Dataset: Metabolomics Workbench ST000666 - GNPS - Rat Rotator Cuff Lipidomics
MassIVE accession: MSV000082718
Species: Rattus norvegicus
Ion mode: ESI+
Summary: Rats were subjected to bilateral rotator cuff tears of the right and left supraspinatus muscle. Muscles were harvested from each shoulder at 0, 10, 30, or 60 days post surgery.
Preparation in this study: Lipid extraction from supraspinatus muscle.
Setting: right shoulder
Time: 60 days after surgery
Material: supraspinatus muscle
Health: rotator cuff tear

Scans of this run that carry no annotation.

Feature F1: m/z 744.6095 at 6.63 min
742.233(2) 730.541(69) 704.557(17) 603.524(25) 602.517(4)
601.518(2) 589.516(100) 186.077(2) 185.074(4) 184.071(77)

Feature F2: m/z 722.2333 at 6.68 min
706.567(76) 706.518(23) 703.561(17) 700.521(100) 559.505(17)
364.260(19) 337.272(38) 313.275(11) 266.282(11) 184.072(44)

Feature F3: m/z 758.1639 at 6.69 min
755.213(2) 754.534(42) 739.615(1) 739.599(1) 616.528(14)
615.522(3) 613.513(76) 327.286(3) 184.072(100)

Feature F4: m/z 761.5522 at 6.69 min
759.178(17) 757.620(3) 578.518(2) 497.339(3) 185.074(37)
184.967(3) 184.857(3) 184.072(100) 124.999(4) 86.097(4)

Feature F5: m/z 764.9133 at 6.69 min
762.178(1) 761.585(39) 623.499(3) 578.518(2) 497.339(1)
496.338(1) 187.079(3) 186.076(11) 185.075(29) 184.072(100)

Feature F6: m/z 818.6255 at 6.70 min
810.598(15) 760.581(100) 677.547(2) 184.072(24)

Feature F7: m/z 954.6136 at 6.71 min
954.610(16) 818.603(14) 760.582(100) 184.072(12)

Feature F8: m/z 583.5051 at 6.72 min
583.506(100) 484.339(2) 484.282(71) 445.367(14) 441.237(3)
417.374(2) 287.239(2) 279.266(19) 269.226(2) 203.181(2)

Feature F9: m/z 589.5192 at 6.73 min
589.518(73) 583.597(2) 583.507(100) 484.282(32) 445.371(6)
445.354(2) 311.260(2) 287.234(2) 279.268(15) 203.179(2)

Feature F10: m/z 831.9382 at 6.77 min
780.587(100) 724.523(1) 639.533(21) 526.334(1) 184.073(22)

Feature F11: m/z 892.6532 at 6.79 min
856.580(33) 834.599(100) 798.600(4) 797.515(5) 673.508(6)
184.073(7)

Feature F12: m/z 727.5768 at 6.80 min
586.525(26) 585.520(23) 577.520(10) 391.279(23) 390.276(43)
388.261(5) 340.294(5) 339.289(14) 338.277(42) 337.273(100)
